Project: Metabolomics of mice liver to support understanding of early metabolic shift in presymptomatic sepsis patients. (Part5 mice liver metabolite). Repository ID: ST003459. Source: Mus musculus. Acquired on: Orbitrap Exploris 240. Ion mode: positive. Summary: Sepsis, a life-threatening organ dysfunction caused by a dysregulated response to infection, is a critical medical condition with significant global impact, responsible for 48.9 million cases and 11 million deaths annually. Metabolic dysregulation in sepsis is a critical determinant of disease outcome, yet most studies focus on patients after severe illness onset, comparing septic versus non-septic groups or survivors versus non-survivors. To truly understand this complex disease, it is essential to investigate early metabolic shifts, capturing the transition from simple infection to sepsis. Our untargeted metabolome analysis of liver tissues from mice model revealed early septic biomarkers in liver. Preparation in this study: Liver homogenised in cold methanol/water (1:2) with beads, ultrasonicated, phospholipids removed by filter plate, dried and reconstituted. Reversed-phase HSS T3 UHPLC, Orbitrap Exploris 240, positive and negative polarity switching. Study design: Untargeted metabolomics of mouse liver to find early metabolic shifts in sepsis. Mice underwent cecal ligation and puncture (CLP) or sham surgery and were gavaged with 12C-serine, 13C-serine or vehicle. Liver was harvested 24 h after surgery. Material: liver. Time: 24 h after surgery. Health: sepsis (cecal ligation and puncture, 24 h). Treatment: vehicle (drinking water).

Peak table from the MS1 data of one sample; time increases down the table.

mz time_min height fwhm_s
183.174 13.02 7.3e4 18
183.138 13.02 7.2e4 27
362.327 13.04 6.6e5 7
125.032 13.04 7.4e4 39
270.279 13.05 1.3e5 11
760.582 13.06 9.3e4 34
585.476 13.06 8.7e4 4
67.054 13.06 8.4e4 5
439.203 13.06 8.1e4 5
397.272 13.06 7.6e4 11
203.081 13.07 9.5e4 158
109.065 13.07 7.4e4 68
327.078 13.08 9.7e4 122
521.828 13.09 8.6e4 4
113.096 13.09 8.6e4 13
806.570 13.10 1.0e5 46
716.552 13.10 9.6e4 7
253.180 13.10 7.9e4 101
429.369 13.11 8.2e4 7
253.142 13.11 7.4e4 85
541.450 13.12 9.3e4 4
564.359 13.13 7.4e4 9
512.416 13.15 8.3e4 9
98.079 13.15 7.6e4 61
230.890 13.15 7.5e4 9
350.327 13.16 8.4e4 18
672.525 13.18 1.5e5 9
497.424 13.18 9.9e4 4
557.348 13.18 9.1e4 45
787.603 13.18 7.0e4 5
629.503 13.20 8.2e4 7
760.463 13.20 7.5e4 5
199.133 13.20 7.2e4 12
535.335 13.20 7.1e4 16
518.812 13.21 7.4e4 26
331.889 13.21 7.3e4 6
221.117 13.22 9.1e4 126
521.829 13.22 7.1e4 7
87.077 13.23 2.6e5 23
628.499 13.24 2.0e5 9
121.101 13.24 9.0e4 3
584.473 13.25 2.4e5 11
434.852 13.28 8.4e4 14
123.055 13.29 7.5e4 31
168.102 13.30 7.0e4 17
540.447 13.31 3.1e5 11
365.303 13.31 7.9e4 5
213.185 13.31 7.1e4 6
103.075 13.31 7.1e4 12
477.301 13.32 8.6e4 24
343.296 13.32 7.2e4 13
114.055 13.32 7.2e4 5
70.073 13.33 7.6e4 39
246.178 13.33 7.4e4 6
656.495 13.35 8.8e4 11
127.075 13.35 8.6e4 40
337.272 13.36 8.1e4 55
434.852 13.38 8.9e4 15
804.488 13.38 8.5e4 11
154.123 13.38 7.6e4 32
311.295 13.38 7.4e4 3
415.211 13.38 7.2e4 28
111.080 13.39 8.2e4 23
183.138 13.39 7.6e4 15
199.133 13.39 7.2e4 10
346.274 13.40 2.4e5 6
496.421 13.41 3.1e5 10
612.468 13.41 9.8e4 14
163.075 13.41 8.0e4 32
481.890 13.41 7.6e4 26
512.415 13.42 7.2e4 20
452.395 13.44 2.4e5 11
135.117 13.44 7.3e4 21
760.464 13.45 1.1e5 13
136.990 13.45 7.6e4 21
408.368 13.46 1.1e5 11
326.147 13.46 7.4e4 36
521.829 13.46 7.1e4 7
193.122 13.47 8.6e4 44
272.258 13.47 7.2e4 36
570.457 13.47 7.2e4 12
568.442 13.49 1.1e5 13
694.496 13.50 7.8e4 8
431.777 13.50 7.1e4 3
543.842 13.52 9.3e4 32
199.133 13.52 7.8e4 9
279.232 13.52 7.4e4 19
303.289 13.53 1.3e5 14
469.295 13.53 9.1e4 24
427.391 13.54 1.9e5 7
115.039 13.54 1.4e5 91
270.279 13.54 7.2e4 5
285.298 13.55 7.8e4 38
315.134 13.57 7.8e4 40
587.868 13.58 7.0e4 20
213.185 13.59 8.7e4 38
564.359 13.59 7.0e4 27
300.290 13.61 7.3e4 28
524.415 13.62 1.1e5 15
631.392 13.62 7.0e4 11
